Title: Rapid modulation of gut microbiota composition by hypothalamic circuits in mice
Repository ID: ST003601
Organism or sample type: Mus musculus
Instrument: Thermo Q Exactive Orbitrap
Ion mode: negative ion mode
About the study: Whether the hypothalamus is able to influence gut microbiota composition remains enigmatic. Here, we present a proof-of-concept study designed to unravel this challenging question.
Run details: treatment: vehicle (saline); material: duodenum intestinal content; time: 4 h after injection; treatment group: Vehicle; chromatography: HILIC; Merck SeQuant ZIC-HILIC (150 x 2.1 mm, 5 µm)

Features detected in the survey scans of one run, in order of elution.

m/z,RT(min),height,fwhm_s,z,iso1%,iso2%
130.9312,11.15,7.9e4,25,-,-,-
315.1679,11.15,7.8e4,19,-,-,-
72.9932,11.15,7.8e4,13,-,-,-
112.0417,11.15,7.5e4,22,-,-,-
286.1407,11.15,6.3e4,32,-,-,-
237.0884,11.20,6.5e5,10,-,-,-
320.0922,11.20,6.3e5,10,-,-,-
215.1406,11.20,2.7e5,22,-,-,-
221.0607,11.20,1.6e5,13,-,-,-
182.9974,11.20,1.1e5,22,-,-,-
191.0206,11.20,8.5e4,19,-,-,-
90.9885,11.20,7.1e4,73,-,-,-
372.1893,11.20,7.1e4,16,-,-,-
233.9302,11.20,6.8e4,22,-,-,-
146.9398,11.20,6.5e4,25,-,-,-
125.0258,11.20,5.9e4,22,-,-,-
140.0365,11.20,5.7e4,29,-,-,-
313.2384,11.20,5.2e4,35,-,-,-
255.0098,11.20,4.9e4,29,-,-,-
168.9820,11.20,4.3e4,13,-,-,-
214.0242,11.25,5.2e5,13,-,-,-
92.0106,11.25,1.0e5,35,-,-,-
301.1516,11.25,9.2e4,13,-,-,-
156.0676,11.25,4.5e4,22,-,-,-
131.0473,11.25,3.9e4,25,-,-,-
242.0549,11.30,8.7e5,9,-,-,-
173.0940,11.30,2.6e5,16,-,-,-
166.0400,11.30,2.2e5,12,-,-,-
227.1405,11.30,4.0e4,73,-,-,-
156.9918,11.36,7.5e5,16,-,-,-
91.0275,11.36,3.8e5,73,-,-,-
90.9829,11.36,1.1e5,19,-,-,-
135.0519,11.36,8.5e4,96,-,-,-
295.2279,11.36,5.1e4,111,-,-,-
267.9528,11.36,3.4e4,22,-,-,-
187.1096,11.41,7.0e5,13,-,-,-
203.1044,11.41,6.9e5,19,-,-,-
245.9844,11.41,6.6e5,13,-,-,-
178.9737,11.41,4.4e5,32,-,-,-
132.8691,11.41,3.2e5,13,-,-,-
221.0608,11.41,2.5e5,9,-,-,-
361.1731,11.41,2.1e5,16,-,-,-
135.9722,11.41,6.7e4,29,-,-,-
254.9817,11.41,6.5e4,22,-,-,-
122.0260,11.41,5.9e4,29,-,-,-
195.0518,11.46,7.5e5,28,1,7,-
86.0001,11.46,3.0e5,35,-,-,-
201.1252,11.46,1.5e5,76,-,-,-
171.0787,11.46,1.4e5,16,-,-,-
96.0099,11.46,7.0e4,29,-,-,-
91.0304,11.46,6.1e4,22,-,-,-
229.1560,11.46,5.1e4,41,-,-,-
267.0987,11.51,1.7e5,13,-,-,-
160.0449,11.51,1.7e5,38,-,-,-
792.8630,11.62,7.5e5,13,-,-,-
486.0155,11.62,7.1e5,10,-,-,-
163.0260,11.62,4.8e5,170,-,-,-
102.9579,11.62,4.5e5,22,-,-,-
186.0392,11.62,2.4e5,16,-,-,-
330.9636,11.62,2.2e5,13,-,-,-
156.0291,11.62,1.9e5,13,-,-,-
246.9602,11.62,1.6e5,16,-,-,-
602.9135,11.62,1.5e5,13,-,-,-
62.2413,11.62,1.5e5,16,-,-,-
194.9893,11.62,1.4e5,13,-,-,-
84.9912,11.62,1.3e5,19,-,-,-
534.9248,11.62,1.3e5,13,-,-,-
170.9455,11.62,1.2e5,16,-,-,-
336.9297,11.62,7.8e4,19,-,-,-
91.9908,11.62,6.2e4,76,-,-,-
268.9418,11.62,5.3e4,13,-,-,-
346.0563,11.68,6.6e5,16,-,-,-
157.0129,11.68,4.5e5,26,-,-,-
414.0436,11.68,4.0e5,13,-,-,-
207.0516,11.68,3.8e5,45,-,-,-
113.0189,11.68,3.4e5,19,-,-,-
860.8510,11.68,3.4e5,13,-,-,-
127.0026,11.68,3.1e5,16,-,-,-
622.8937,11.68,3.0e5,13,-,-,-
180.9658,11.68,2.8e5,16,-,-,-
758.8708,11.68,2.3e5,13,-,-,-
482.0307,11.68,2.2e5,16,-,-,-
262.9760,11.68,2.1e5,16,-,-,-
398.9514,11.68,1.9e5,16,-,-,-
826.8547,11.68,1.3e5,13,-,-,-
79.2388,11.68,9.4e4,13,-,-,-
467.3015,11.68,7.4e4,127,-,-,-
292.9867,11.68,7.2e4,19,-,-,-
690.8816,11.73,3.7e5,16,-,-,-
112.9545,11.73,3.4e5,19,-,-,-
90.9805,11.73,3.2e5,48,-,-,-
112.9803,11.73,2.8e5,16,-,-,-
238.9322,11.73,1.5e5,19,-,-,-
466.9389,11.73,1.4e5,16,-,-,-
306.9194,11.73,1.3e5,19,-,-,-
240.9290,11.73,8.2e4,16,-,-,-
250.9761,11.73,7.8e4,22,-,-,-
239.0777,11.73,5.3e4,112,-,-,-
91.0215,11.73,4.4e4,60,-,-,-
412.9979,11.78,2.6e5,13,-,-,-
